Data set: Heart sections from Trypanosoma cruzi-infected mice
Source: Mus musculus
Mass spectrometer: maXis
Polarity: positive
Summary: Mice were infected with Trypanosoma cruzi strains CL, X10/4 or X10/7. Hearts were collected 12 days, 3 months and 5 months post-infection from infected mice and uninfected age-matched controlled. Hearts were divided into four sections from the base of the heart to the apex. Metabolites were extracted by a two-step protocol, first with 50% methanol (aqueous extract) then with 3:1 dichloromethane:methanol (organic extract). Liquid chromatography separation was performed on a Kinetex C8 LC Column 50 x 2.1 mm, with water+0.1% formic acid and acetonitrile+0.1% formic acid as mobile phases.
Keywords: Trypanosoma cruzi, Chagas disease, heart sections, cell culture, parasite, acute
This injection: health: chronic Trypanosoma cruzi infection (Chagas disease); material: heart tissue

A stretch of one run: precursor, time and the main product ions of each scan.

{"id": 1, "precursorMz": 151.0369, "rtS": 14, "ms2": [[75.027, 4], [77.003, 5], [82.016, 33], [86.995, 96], [87.994, 4], [96.989, 6], [100.027, 32], [105.004, 100], [110.010, 14], [118.036, 44], [119.039, 4], [120.034, 10], [123.015, 91], [128.021, 79], [146.033, 35], [147.030, 11]]}

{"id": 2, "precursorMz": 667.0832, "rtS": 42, "ms2": [[97.030, 8], [136.063, 100], [137.048, 7], [137.065, 10], [138.029, 4], [348.070, 19]]}

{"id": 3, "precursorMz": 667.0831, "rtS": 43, "ms2": [[97.029, 14], [136.063, 100], [137.046, 5], [137.065, 11], [204.035, 6], [348.071, 19]]}

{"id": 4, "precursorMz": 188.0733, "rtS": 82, "ms2": [[84.958, 15], [90.949, 12], [91.057, 26], [95.051, 12], [98.978, 13], [108.961, 28], [110.085, 16], [112.991, 15], [113.968, 14], [115.049, 24], [115.984, 12], [118.066, 93], [118.944, 14], [118.967, 17], [118.988, 11], [120.968, 14], [121.965, 11], [123.165, 19], [143.074, 100], [144.081, 20], [146.059, 33], [152.968, 11], [154.977, 13], [167.023, 11], [169.040, 14], [170.064, 14], [182.920, 11], [188.073, 22]]}

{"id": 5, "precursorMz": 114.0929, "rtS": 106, "ms2": [[79.052, 5], [84.959, 7], [90.948, 57], [96.081, 10], [97.065, 6], [100.944, 11], [108.960, 8], [114.091, 100]]}

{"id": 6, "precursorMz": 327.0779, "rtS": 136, "ms2": [[81.047, 5], [84.082, 5], [106.055, 8], [108.070, 17], [110.074, 4], [113.072, 4], [134.050, 100], [135.055, 7], [149.073, 4], [175.076, 12], [200.071, 6], [247.121, 48], [296.145, 4]]}

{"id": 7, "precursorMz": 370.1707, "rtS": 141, "ms2": [[79.058, 16], [83.051, 11], [86.102, 14], [98.986, 10], [100.021, 10], [105.073, 16], [109.101, 19], [111.058, 13], [113.020, 12], [113.107, 11], [125.019, 13], [126.025, 26], [127.033, 100], [130.052, 12], [181.068, 10], [185.099, 17], [186.093, 10], [200.114, 11], [207.096, 12], [223.126, 36], [229.144, 23], [247.055, 13], [265.138, 46], [267.116, 43], [281.133, 12], [285.114, 10], [326.192, 31], [327.193, 12]]}

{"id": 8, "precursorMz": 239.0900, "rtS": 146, "ms2": [[79.054, 11], [91.052, 10], [92.049, 5], [95.052, 21], [105.043, 9], [107.051, 8], [117.032, 12], [119.087, 10], [123.103, 7], [131.026, 10], [134.065, 6], [150.095, 9], [153.010, 8], [161.058, 10], [166.054, 22], [188.068, 8], [189.095, 14], [239.088, 100]]}

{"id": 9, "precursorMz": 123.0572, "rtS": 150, "ms2": [[78.036, 23], [80.051, 55], [96.047, 21], [97.052, 10], [123.057, 100]]}

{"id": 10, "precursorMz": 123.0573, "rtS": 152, "ms2": [[78.036, 16], [80.051, 100], [123.058, 76]]}

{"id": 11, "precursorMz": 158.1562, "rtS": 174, "ms2": [[74.939, 57], [92.949, 15], [97.066, 15], [104.937, 16], [113.965, 14], [115.963, 32], [127.945, 17], [133.976, 13], [136.979, 11], [138.959, 6], [140.987, 19], [141.063, 17], [143.080, 16], [155.089, 15], [155.171, 7], [158.155, 100]]}

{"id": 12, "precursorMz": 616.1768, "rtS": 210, "ms2": [[125.001, 6], [184.075, 14], [468.102, 5], [482.122, 5], [483.125, 10], [484.129, 6], [496.150, 7], [497.142, 34], [498.150, 100], [499.154, 35], [500.154, 9], [555.169, 5], [557.162, 66], [558.165, 23], [559.159, 4], [614.181, 5], [616.177, 46]]}

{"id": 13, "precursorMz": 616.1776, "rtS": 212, "ms2": [[86.098, 6], [125.002, 8], [184.075, 12], [470.112, 4], [483.127, 15], [484.133, 12], [495.144, 5], [496.155, 9], [497.143, 47], [498.151, 100], [499.153, 41], [500.153, 8], [555.167, 7], [557.165, 79], [558.169, 35], [559.167, 6], [616.179, 84]]}

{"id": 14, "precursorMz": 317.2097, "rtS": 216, "ms2": [[79.055, 27], [86.099, 27], [96.080, 16], [104.108, 14], [105.071, 14], [117.064, 29], [121.103, 18], [143.002, 15], [145.100, 15], [149.099, 16], [153.130, 23], [169.039, 15], [184.075, 15], [185.134, 18], [187.929, 14], [188.923, 19], [199.947, 20], [209.144, 14], [214.966, 18], [216.079, 16], [222.006, 14], [225.995, 13], [228.910, 14], [230.933, 16], [244.935, 13], [294.206, 13], [315.212, 18], [317.211, 100]]}

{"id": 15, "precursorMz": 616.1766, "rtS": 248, "ms2": [[147.997, 5], [334.160, 4], [352.180, 4], [483.136, 10], [484.133, 10], [496.154, 6], [497.142, 46], [498.150, 100], [499.153, 23], [500.150, 7], [555.169, 5], [557.164, 77], [558.165, 20], [616.178, 27]]}

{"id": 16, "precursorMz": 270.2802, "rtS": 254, "ms2": [[83.087, 7], [116.114, 6], [119.974, 6], [136.980, 6], [155.062, 5], [171.022, 7], [175.117, 11], [270.279, 100]]}

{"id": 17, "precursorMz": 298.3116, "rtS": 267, "ms2": [[110.110, 7], [149.133, 10], [171.077, 16], [172.976, 8], [180.990, 10], [192.040, 11], [228.238, 5], [228.897, 13], [233.914, 10], [237.080, 12], [251.150, 10], [282.282, 10], [296.150, 11], [298.310, 100]]}

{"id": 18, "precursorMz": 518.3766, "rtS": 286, "ms2": [[86.061, 12], [117.073, 5], [143.007, 5], [147.115, 7], [173.038, 19], [179.002, 7], [180.980, 20], [197.014, 26], [198.990, 10], [213.007, 23], [214.011, 8], [214.989, 8], [229.003, 7], [229.095, 7], [234.000, 6], [247.013, 12], [249.068, 100], [250.063, 8], [305.130, 53], [306.126, 7], [331.936, 6], [342.935, 7], [361.191, 60], [362.189, 10], [417.252, 19], [418.231, 7], [418.262, 7], [473.319, 8]]}

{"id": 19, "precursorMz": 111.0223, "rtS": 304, "ms2": [[83.059, 12], [87.003, 8], [88.008, 14], [88.022, 14], [89.002, 11], [92.052, 8], [97.013, 66], [98.008, 23], [101.950, 8], [106.016, 100], [107.013, 19]]}

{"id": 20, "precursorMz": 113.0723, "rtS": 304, "ms2": [[89.004, 19], [90.003, 20], [95.027, 17], [98.011, 21], [99.010, 16], [107.015, 100], [113.071, 15]]}

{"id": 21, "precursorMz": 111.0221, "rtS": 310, "ms2": [[83.065, 6], [88.008, 18], [97.012, 47], [98.011, 27], [101.948, 5], [106.017, 100], [107.014, 32]]}

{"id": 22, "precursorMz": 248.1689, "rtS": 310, "ms2": [[83.063, 6], [85.022, 7], [95.050, 6], [107.061, 14], [108.064, 8], [109.068, 8], [111.046, 8], [118.971, 7], [121.090, 9], [124.088, 100], [125.089, 7], [129.073, 7], [137.955, 8], [138.094, 10], [148.088, 22], [163.126, 10], [165.079, 7], [165.120, 6], [189.116, 5], [234.873, 7], [237.895, 6]]}

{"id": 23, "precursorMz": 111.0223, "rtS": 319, "ms2": [[88.007, 8], [97.011, 58], [98.005, 10], [101.950, 7], [106.017, 100], [107.014, 9]]}

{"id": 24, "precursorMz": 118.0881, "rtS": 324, "ms2": [[76.935, 48], [92.947, 7], [93.960, 15], [94.945, 100], [97.014, 25], [102.959, 16], [111.956, 28], [118.088, 65]]}

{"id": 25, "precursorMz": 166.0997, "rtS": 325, "ms2": [[80.048, 12], [83.059, 28], [84.046, 13], [96.046, 14], [107.062, 16], [108.044, 8], [111.029, 11], [120.065, 7], [123.070, 14], [124.089, 100], [124.118, 14], [125.071, 28], [125.927, 5], [126.077, 14], [135.090, 12], [138.091, 6], [148.081, 19], [149.073, 11], [166.097, 34]]}

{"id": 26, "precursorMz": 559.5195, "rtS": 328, "ms2": [[87.048, 5], [93.070, 4], [108.940, 4], [110.061, 4], [131.082, 4], [149.072, 5], [150.139, 4], [156.988, 5], [167.038, 4], [184.072, 5], [192.009, 5], [196.972, 3], [212.008, 8], [225.011, 4], [231.020, 5], [247.011, 4], [247.054, 4], [249.086, 4], [264.274, 4], [278.252, 4], [280.269, 5], [282.252, 3], [282.276, 4], [307.875, 4], [473.301, 5], [515.323, 5], [559.516, 100]]}

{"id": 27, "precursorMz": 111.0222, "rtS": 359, "ms2": [[83.062, 10], [88.004, 20], [89.954, 6], [94.932, 12], [97.012, 100], [98.008, 5], [106.017, 42], [106.074, 6]]}

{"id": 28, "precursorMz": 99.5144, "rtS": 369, "ms2": [[74.941, 24], [84.945, 11], [88.006, 50], [97.011, 100], [98.008, 24]]}

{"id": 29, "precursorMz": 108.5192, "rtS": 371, "ms2": [[74.998, 11], [84.005, 44], [89.908, 13], [93.010, 74], [97.011, 100], [98.002, 8], [98.945, 6], [106.014, 42], [107.013, 10]]}

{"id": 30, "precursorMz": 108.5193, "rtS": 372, "ms2": [[74.938, 10], [74.997, 35], [84.005, 75], [84.948, 17], [88.007, 12], [89.007, 16], [93.011, 81], [97.013, 29], [101.951, 9], [106.017, 100], [107.015, 25]]}

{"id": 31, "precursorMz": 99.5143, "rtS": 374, "ms2": [[74.939, 18], [85.008, 22], [86.004, 18], [88.005, 48], [89.005, 16], [90.950, 12], [92.950, 15], [94.945, 10], [95.953, 12], [96.014, 12], [97.011, 100], [98.008, 15]]}

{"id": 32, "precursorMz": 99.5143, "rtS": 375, "ms2": [[74.941, 8], [84.948, 12], [88.005, 20], [89.066, 20], [92.949, 12], [96.010, 14], [96.987, 15], [97.013, 100], [98.010, 34]]}

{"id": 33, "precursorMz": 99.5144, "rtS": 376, "ms2": [[74.938, 11], [87.003, 35], [92.950, 6], [96.012, 11], [96.885, 10], [97.012, 100], [97.041, 9], [98.008, 21]]}

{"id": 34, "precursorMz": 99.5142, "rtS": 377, "ms2": [[88.005, 32], [90.948, 10], [96.011, 9], [97.014, 100]]}

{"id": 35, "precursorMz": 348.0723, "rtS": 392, "ms2": [[98.984, 14], [104.958, 12], [109.054, 11], [119.039, 16], [121.039, 10], [124.979, 14], [131.005, 16], [136.064, 100], [137.064, 12], [147.122, 9], [155.001, 9], [156.897, 13], [160.896, 12], [162.080, 9], [183.162, 13], [188.926, 14], [190.965, 11], [192.909, 14], [201.009, 9], [208.945, 14], [209.881, 10], [243.879, 11], [248.057, 14], [258.914, 16], [265.905, 13], [268.967, 17], [290.968, 13], [299.012, 11]]}

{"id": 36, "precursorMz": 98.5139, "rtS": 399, "ms2": [[78.001, 8], [86.020, 9], [87.006, 88], [88.952, 6], [90.949, 23], [92.948, 12], [93.009, 8], [95.971, 12], [96.011, 100]]}

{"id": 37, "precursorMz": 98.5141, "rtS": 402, "ms2": [[79.016, 9], [85.008, 10], [87.006, 96], [88.025, 7], [90.948, 26], [95.015, 6], [96.011, 100], [97.005, 7]]}

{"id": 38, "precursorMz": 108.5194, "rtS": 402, "ms2": [[75.089, 15], [84.006, 21], [84.067, 5], [86.009, 21], [87.004, 61], [90.950, 8], [93.010, 15], [94.012, 16], [95.013, 19], [96.010, 100], [106.017, 19], [106.966, 12]]}

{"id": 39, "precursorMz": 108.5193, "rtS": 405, "ms2": [[78.003, 7], [82.999, 9], [86.011, 8], [86.981, 9], [87.006, 100], [90.949, 6], [91.950, 5], [94.010, 11], [95.013, 17], [96.012, 24], [98.911, 8], [99.938, 8], [105.012, 9]]}

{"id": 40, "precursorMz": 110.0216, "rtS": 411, "ms2": [[87.006, 73], [90.950, 13], [96.011, 100], [97.011, 5], [99.950, 8], [105.016, 18], [106.016, 8]]}

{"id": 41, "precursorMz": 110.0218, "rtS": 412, "ms2": [[78.001, 6], [87.006, 70], [88.008, 4], [90.950, 9], [96.011, 100], [97.013, 4], [99.950, 8], [105.016, 12], [106.016, 8]]}

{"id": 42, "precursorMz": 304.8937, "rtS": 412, "ms2": [[84.960, 20], [90.946, 19], [91.057, 22], [103.993, 25], [130.052, 24], [163.938, 22], [178.079, 20], [196.895, 25], [197.899, 23], [198.898, 38], [200.876, 22], [208.886, 21], [211.894, 20], [213.886, 65], [213.909, 22], [214.898, 53], [214.933, 24], [215.867, 19], [215.904, 50], [217.867, 26], [218.812, 23], [226.894, 100], [227.899, 21], [231.903, 31], [244.884, 32], [253.875, 41], [255.887, 19], [267.784, 19]]}

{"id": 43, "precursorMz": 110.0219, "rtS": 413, "ms2": [[78.002, 7], [86.009, 8], [87.006, 100], [90.949, 12], [96.011, 96], [97.012, 6], [99.949, 16], [105.016, 13], [106.016, 4]]}

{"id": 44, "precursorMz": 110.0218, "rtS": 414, "ms2": [[84.004, 5], [87.006, 75], [90.949, 12], [95.012, 4], [96.011, 100], [97.012, 6], [99.951, 12], [105.017, 13]]}
